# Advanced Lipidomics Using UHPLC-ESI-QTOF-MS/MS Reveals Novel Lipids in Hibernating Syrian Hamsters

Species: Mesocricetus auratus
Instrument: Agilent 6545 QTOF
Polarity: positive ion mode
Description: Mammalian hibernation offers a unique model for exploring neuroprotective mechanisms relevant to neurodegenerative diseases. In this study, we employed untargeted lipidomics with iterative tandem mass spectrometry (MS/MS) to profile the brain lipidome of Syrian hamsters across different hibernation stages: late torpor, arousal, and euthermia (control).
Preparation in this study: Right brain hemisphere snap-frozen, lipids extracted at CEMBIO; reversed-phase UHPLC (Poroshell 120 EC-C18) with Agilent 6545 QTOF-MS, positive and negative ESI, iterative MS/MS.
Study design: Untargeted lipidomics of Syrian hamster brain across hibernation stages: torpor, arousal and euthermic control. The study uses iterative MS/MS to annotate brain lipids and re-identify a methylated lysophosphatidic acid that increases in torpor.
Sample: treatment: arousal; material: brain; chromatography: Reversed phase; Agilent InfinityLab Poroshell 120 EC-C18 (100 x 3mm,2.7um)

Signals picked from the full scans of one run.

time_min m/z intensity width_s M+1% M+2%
12.97 831.718 1.4e3 13 72 -
12.97 521.336 6.2e2 25 - -
12.97 621.619 5.4e2 12 - -
12.97 449.035 5.3e2 23 - -
12.97 320.295 5.1e2 10 - -
12.99 782.770 1.9e3 7 62 -
12.99 711.661 1.7e3 8 - -
12.99 724.719 1.5e3 6 59 -
12.99 670.629 8.2e2 13 - -
12.99 957.822 7.7e2 14 70 -
12.99 746.699 7.7e2 12 57 -
12.99 675.589 7.6e2 4 - -
12.99 752.677 7.3e2 13 - -
12.99 822.766 5.3e2 8 - -
13.01 1424.388 2.0e3 5 126 -
13.01 680.676 1.6e3 21 - -
13.01 856.724 1.4e3 14 67 40
13.01 712.654 1.3e3 7 45 -
13.01 750.745 6.6e2 10 - -
13.01 132.139 6.2e2 22 - -
13.01 225.136 5.7e2 12 - -
13.01 181.170 5.4e2 12 - -
13.01 177.013 5.2e2 20 - -
13.02 793.706 1.5e3 25 - -
13.02 603.534 1.0e3 4 - -
13.02 877.863 7.4e2 5 - -
13.02 498.400 5.7e2 44 - -
13.04 907.807 1.8e3 30 64 40
13.04 1406.450 1.2e3 4 100 100
13.04 319.283 7.7e2 163 - -
13.04 116.107 6.3e2 22 - -
13.04 392.353 5.4e2 11 - -
13.04 481.023 5.0e2 4 - -
13.06 935.779 1.3e3 6 62 -
13.06 1041.829 1.1e3 10 57 -
13.06 110.084 8.8e2 25 - -
13.06 101.060 6.6e2 26 - -
13.06 361.223 5.8e2 35 - -
13.06 151.123 5.6e2 9 - -
13.06 165.139 5.0e2 14 - -
13.07 185.013 2.6e3 343 - -
13.07 767.689 1.3e3 28 - -
13.07 681.654 9.5e2 14 - -
13.07 877.654 7.2e2 10 80 -
13.07 895.768 6.5e2 7 - -
13.07 923.768 6.2e2 9 - -
13.07 367.033 5.9e2 40 - -
13.07 122.097 5.7e2 9 - -
13.07 120.984 5.2e2 9 - -
13.09 819.718 2.2e3 16 70 -
13.09 778.691 9.8e2 14 - -
13.09 269.999 6.6e2 38 - -
13.09 783.649 5.7e2 6 - -
13.09 192.138 5.4e2 17 - -
13.11 370.387 6.9e2 53 - -
13.11 528.437 5.3e2 30 - -
13.11 1030.819 5.0e2 5 - -
13.12 227.001 8.5e2 9 - -
13.12 667.644 7.6e2 13 - -
13.14 989.812 2.1e3 9 66 -
13.14 845.733 1.6e3 11 64 -
13.14 921.825 7.2e2 16 - -
13.14 963.798 6.9e2 10 - -
13.14 813.011 6.1e2 15 - -
13.14 804.706 6.1e2 8 - -
13.14 224.212 5.2e2 9 - -
13.16 1539.434 4.0e3 5 - -
13.16 679.671 2.7e3 22 - -
13.16 1499.408 1.9e3 4 101 98
13.16 752.759 1.3e3 6 40 -
13.16 1498.408 1.2e3 5 - -
13.16 872.747 6.2e2 13 - -
13.17 740.675 2.8e3 8 46 -
13.17 128.126 1.4e3 35 - -
13.17 796.785 1.1e3 12 - -
13.17 745.630 1.0e3 8 - -
13.17 273.184 7.3e2 37 - -
13.17 217.104 5.6e2 11 - -
13.17 409.003 5.4e2 13 - -
13.19 764.759 9.6e2 15 52 -
13.19 761.601 8.3e2 14 - -
13.19 136.112 6.6e2 12 - -
13.19 457.411 5.4e2 11 - -
13.19 129.107 5.1e2 8 - -
13.19 494.566 5.1e2 11 - -
13.21 635.634 8.3e2 19 - -
13.21 493.025 7.8e2 59 - -
13.21 374.328 5.6e2 12 - -
13.21 1112.903 5.5e2 5 100 -
13.21 852.782 5.4e2 6 - -
13.21 586.458 5.4e2 14 - -
13.21 800.974 5.4e2 27 - -
13.21 673.026 5.4e2 20 - -
13.21 922.830 5.1e2 10 - -
13.22 807.718 4.1e3 9 53 -
13.22 766.692 1.9e3 10 - -
13.22 695.694 6.6e2 11 - -
13.22 787.620 5.8e2 11 - -
13.22 771.646 5.6e2 8 - -
13.24 870.739 1.8e3 16 77 -
13.24 891.668 1.2e3 15 54 -
13.24 875.694 1.1e3 15 56 -
13.24 550.628 8.0e2 47 - -
13.24 283.011 6.4e2 34 - -
13.24 453.166 5.3e2 19 - -
13.26 877.844 2.0e3 7 56 -
13.26 215.983 9.1e2 18 - -
13.26 788.615 6.6e2 27 - -
13.26 621.520 6.3e2 32 - -
13.26 144.102 5.5e2 10 - -
13.27 792.707 2.5e3 11 - -
13.27 797.662 1.1e3 13 65 -
13.27 1086.888 1.1e3 10 65 -
13.27 813.636 7.7e2 11 - -
13.27 341.397 5.2e2 8 - -
13.29 197.080 1.1e3 4 - -
13.29 951.756 1.0e3 4 - -
13.29 1013.848 6.3e2 8 - -
13.29 839.654 5.1e2 10 - -
13.31 925.780 4.2e3 16 61 26
13.31 695.669 1.2e3 24 - -
13.31 935.839 9.5e2 39 - -
13.31 959.837 8.2e2 5 - -
13.31 797.727 7.8e2 16 - -
13.31 415.273 5.8e2 30 - -
13.31 652.654 5.5e2 10 - -
13.31 361.366 5.3e2 12 - -
13.32 859.749 4.0e3 12 62 -
13.32 693.686 3.6e3 22 50 -
13.32 1613.451 2.3e3 5 151 -
13.32 1574.425 1.4e3 5 82 -
13.32 885.762 1.3e3 18 - -
13.32 896.770 1.1e3 5 78 -
13.32 823.678 7.5e2 10 - -
13.32 814.639 5.5e2 5 - -
13.34 818.722 1.3e3 13 - -
13.34 901.726 8.1e2 5 - -
13.34 108.081 6.5e2 9 - -
13.34 381.340 6.0e2 8 - -
13.34 889.709 5.9e2 13 - -
13.34 221.117 5.8e2 16 - -
13.34 776.573 5.8e2 30 - -
13.34 444.310 5.2e2 20 - -
13.36 766.775 2.2e3 7 50 -
13.36 1005.952 1.1e3 14 - -
13.36 337.179 7.0e2 106 - -
13.36 905.684 6.9e2 11 - -
13.36 760.651 5.9e2 9 - -
13.36 297.986 5.7e2 29 - -
13.36 964.922 5.1e2 8 - -
13.37 795.718 4.3e3 14 56 -
13.37 754.691 2.3e3 14 56 -
13.37 810.801 1.6e3 6 51 -
13.37 862.833 1.1e3 4 - -
13.37 775.621 7.7e2 15 - -
13.37 936.842 7.2e2 41 - -
13.37 477.310 6.9e2 55 - -
13.37 993.835 6.5e2 8 - -
13.37 522.952 5.6e2 5 - -
13.37 1006.821 5.6e2 5 - -
13.39 739.691 1.8e3 6 65 -
13.39 465.388 9.0e2 23 - -
13.39 785.662 8.8e2 11 - -
13.39 880.798 8.4e2 11 - -
13.39 1032.835 8.0e2 9 - -
13.39 270.966 6.1e2 11 - -
13.41 904.891 1.9e3 9 63 -
13.41 1006.957 9.2e2 14 - -
13.41 888.850 9.0e2 4 - -
13.41 758.987 6.7e2 25 - -
13.41 365.105 6.0e2 56 - -
13.41 558.437 5.6e2 21 - -
13.41 262.981 5.2e2 17 - -
13.42 780.707 2.1e3 12 - -
13.42 801.636 8.1e2 10 - -
13.42 345.233 5.0e2 5 - -
13.44 707.702 1.7e3 20 58 -
13.44 811.679 9.7e2 17 57 -
13.44 886.768 8.8e2 15 - -
13.44 893.827 5.8e2 9 - -
13.46 991.827 2.6e3 11 65 -
13.46 806.723 2.2e3 14 - -
13.46 965.812 8.0e2 11 86 -
13.46 623.013 6.8e2 322 - -
13.46 108.081 5.4e2 8 - -
13.47 827.653 1.3e3 11 39 -
13.47 226.989 1.2e3 55 - -
13.47 904.728 6.5e2 14 - -
13.47 454.373 6.0e2 22 - -
13.47 853.668 5.3e2 7 - -
13.47 864.845 5.2e2 8 - -
13.49 741.654 1.6e3 7 58 -
13.49 942.811 5.0e2 7 - -
13.51 873.765 2.7e3 13 69 -
13.51 1688.472 2.4e3 5 124 -
13.51 709.683 1.0e3 27 - -
13.51 700.625 7.0e2 5 - -
13.51 1647.446 6.9e2 4 - -
13.52 1687.470 1.2e3 5 - -
13.52 311.006 1.1e3 339 - -
13.52 832.738 1.0e3 14 - -
13.52 172.096 7.5e2 14 - -
13.52 1088.902 6.6e2 7 - -
13.52 138.091 6.6e2 34 - -
13.52 525.015 6.5e2 17 - -
13.52 465.332 6.0e2 40 - -
13.52 837.693 5.8e2 8 - -
13.54 296.295 5.9e2 18 - -
13.54 355.033 5.8e2 34 - -
13.54 498.400 5.7e2 18 - -
13.56 780.790 1.2e3 7 75 -
13.56 882.977 6.5e2 145 - -
13.56 521.336 5.5e2 28 - -
13.57 789.635 1.8e3 13 57 -
13.57 372.321 8.4e2 118 - -
13.57 921.857 6.3e2 30 - -
13.57 240.153 6.2e2 29 - -
13.57 949.854 4.9e2 10 - -
13.57 144.102 4.9e2 15 - -
13.59 773.661 2.5e3 8 48 -
13.59 182.165 1.5e3 395 - -
13.59 1015.864 1.0e3 11 71 -
13.59 792.791 8.4e2 11 - -
13.59 409.003 6.8e2 64 - -
13.59 309.228 6.1e2 15 - -
13.59 710.685 5.5e2 13 - -
13.59 689.522 5.4e2 12 - -
13.59 436.382 5.3e2 10 - -
13.61 101.060 6.5e2 15 - -
13.61 341.228 5.8e2 10 - -
13.61 109.101 5.4e2 9 - -
13.61 225.135 5.2e2 22 - -
13.62 794.723 3.9e3 10 - -
13.62 799.678 1.6e3 13 58 -
13.62 815.653 1.5e3 12 63 -
13.62 226.992 1.1e3 14 - -
13.62 320.294 6.2e2 16 - -
13.62 339.038 5.1e2 17 - -
13.64 953.813 1.6e3 19 65 32
13.64 429.375 1.4e3 35 - -
13.66 721.718 2.1e3 20 56 -
13.66 963.812 1.1e3 4 - -
13.66 449.395 1.1e3 359 - -
13.66 351.194 6.1e2 15 - -
13.66 165.138 5.7e2 13 - -
13.66 270.967 5.6e2 8 - -
13.67 820.738 3.6e3 12 - -
13.67 913.796 3.5e3 10 66 28
13.67 898.784 3.1e3 7 70 31
13.67 905.875 3.1e3 9 66 24
13.67 903.739 1.9e3 8 71 -
13.67 919.712 1.4e3 8 75 -
13.67 937.799 1.3e3 4 - -
13.67 872.769 1.0e3 10 - -
13.67 676.984 8.3e2 273 - -
13.67 847.821 8.1e2 8 - -
13.67 699.639 6.6e2 9 - -
13.67 440.358 6.4e2 24 - -
13.67 371.228 5.9e2 32 - -
13.67 402.233 5.7e2 6 - -
13.69 825.694 1.8e3 13 49 -
13.69 841.668 1.6e3 11 56 -
13.69 509.020 8.8e2 336 - -
13.69 466.369 8.4e2 93 - -
13.69 867.684 7.8e2 14 - -
13.69 877.724 7.0e2 6 - -
13.69 604.980 6.3e2 8 - -
13.69 496.984 5.7e2 67 - -
13.69 273.183 5.1e2 23 - -
13.71 851.710 9.5e2 12 61 -
13.71 177.013 6.2e2 34 - -
13.71 297.986 5.9e2 19 - -
13.71 477.030 5.3e2 24 - -
13.72 846.754 1.5e3 14 - -
13.72 716.551 7.8e2 318 - -
13.72 963.871 7.7e2 43 - -
13.72 878.859 6.0e2 6 - -
13.72 333.299 5.7e2 27 - -
13.74 878.825 8.9e2 9 71 -
13.74 103.955 6.8e2 40 - -
13.74 705.015 6.7e2 36 - -
13.76 723.698 1.6e3 14 53 -
13.76 117.147 7.8e2 86 - -
13.76 383.028 5.3e2 15 - -
13.77 794.806 1.6e3 13 56 -
13.77 890.865 1.4e3 5 74 -
13.77 838.832 8.1e2 10 - -
13.77 162.112 7.0e2 34 - -
13.77 699.595 6.3e2 50 - -
13.77 528.436 5.1e2 9 - -
13.79 214.982 6.7e2 7 - -
13.79 439.149 5.1e2 12 - -
13.81 787.678 2.4e3 14 67 -
13.81 1113.952 7.4e2 5 86 -
13.81 270.315 5.6e2 14 - -
13.82 767.723 1.9e3 6 - -
13.82 803.652 1.9e3 13 68 -
13.82 813.694 1.4e3 14 - -
13.82 829.667 1.2e3 15 57 -
13.82 736.744 8.0e2 16 - -
13.82 154.141 7.2e2 101 - -
13.82 374.327 6.7e2 23 - -
13.82 270.000 6.0e2 15 - -
13.82 738.716 5.2e2 21 - -
13.84 808.739 2.9e3 14 - -
13.84 839.710 1.2e3 14 - -
13.84 932.921 1.2e3 9 66 -
13.84 726.696 6.2e2 6 - -
13.84 172.096 5.9e2 16 - -
13.84 165.138 5.1e2 9 - -
13.84 485.440 5.0e2 13 - -
13.86 834.754 2.4e3 13 - -
13.86 443.345 1.0e3 349 - -
13.86 908.829 8.2e2 10 75 -
13.86 776.573 6.5e2 30 - -
13.86 458.325 5.4e2 20 - -
13.86 760.579 5.3e2 9 - -
13.86 613.476 5.1e2 21 - -
13.87 927.809 1.1e3 17 61 -
13.87 855.684 9.7e2 14 80 -
13.87 814.697 8.2e2 15 - -
13.87 860.769 7.1e2 13 - -
13.89 118.123 1.2e3 138 - -
13.89 735.734 1.1e3 14 - -
13.89 926.800 9.0e2 15 - -
13.89 840.714 7.0e2 14 - -
13.89 964.875 6.7e2 43 - -
13.89 361.223 6.5e2 48 - -
13.91 902.801 1.8e3 16 - -
13.91 948.779 9.4e2 4 - -
13.91 931.755 9.2e2 6 70 -
13.91 1019.966 6.3e2 12 - -
13.91 457.288 5.2e2 18 - -
13.91 361.365 5.0e2 26 - -
13.92 703.538 8.3e2 187 - -
13.92 892.878 7.9e2 10 64 -
13.92 427.388 6.4e2 53 - -
13.92 358.367 5.2e2 14 - -
13.92 300.289 5.0e2 17 - -
13.94 128.125 1.2e3 14 - -
13.94 936.901 6.3e2 17 67 -
13.94 215.983 6.3e2 38 - -
13.94 790.586 6.1e2 83 - -
13.94 151.122 6.0e2 12 - -
13.97 737.714 9.5e2 23 - -
13.97 349.020 5.6e2 12 - -
13.99 159.000 1.3e3 351 - -
13.99 457.411 7.6e2 28 - -
14.01 185.168 8.8e2 138 - -
14.01 120.985 5.2e2 11 - -
14.02 808.822 9.5e2 12 - -
14.04 801.694 4.2e3 9 61 20
14.04 817.667 3.3e3 11 65 32
14.04 433.284 8.1e2 324 - -
14.06 905.756 2.6e3 7 58 -
14.06 921.730 2.3e3 7 84 29
14.06 879.741 1.3e3 11 60 -
14.06 443.012 6.9e2 262 - -
14.06 465.331 6.8e2 161 - -
14.06 371.228 6.7e2 34 - -
14.06 820.822 6.7e2 8 - -
14.06 528.410 6.2e2 8 - -
14.06 283.012 6.1e2 61 - -
14.07 874.785 2.2e3 10 - -
14.07 843.683 1.7e3 11 56 32
14.07 895.714 1.2e3 11 59 -
14.07 228.196 5.9e2 16 - -
14.07 192.138 5.8e2 18 - -
14.09 202.216 1.1e3 65 - -
14.09 226.988 9.6e2 7 - -
14.09 586.463 5.7e2 60 - -
14.11 822.754 4.2e3 12 - -
14.11 848.769 3.2e3 12 - -
14.11 827.709 1.7e3 11 67 -
14.11 869.699 1.5e3 12 63 -
14.11 617.009 6.7e2 7 - -
14.11 122.096 5.9e2 16 - -
14.11 160.132 5.8e2 6 - -
14.11 522.953 5.4e2 11 - -
14.11 982.849 5.0e2 13 - -
14.12 853.725 1.7e3 11 52 -
14.12 240.154 6.3e2 37 - -
14.12 224.212 5.1e2 5 - -
14.14 933.907 1.6e3 11 76 -
14.14 604.977 5.7e2 15 - -
14.14 150.127 5.0e2 7 - -
14.16 403.361 2.2e3 423 - -
14.16 246.952 5.1e2 12 - -
14.17 749.748 1.1e3 29 72 -
14.17 270.967 6.1e2 29 - -
14.17 270.315 5.6e2 24 - -
14.19 199.187 8.7e2 238 - -
14.19 158.154 8.1e2 309 - -
14.19 950.910 7.5e2 21 78 -
14.19 944.910 6.9e2 12 - -
14.19 108.081 6.4e2 28 - -
14.21 465.030 8.1e2 322 - -
14.21 906.892 7.1e2 5 - -
14.21 297.986 6.7e2 87 - -
14.21 453.165 6.1e2 22 - -
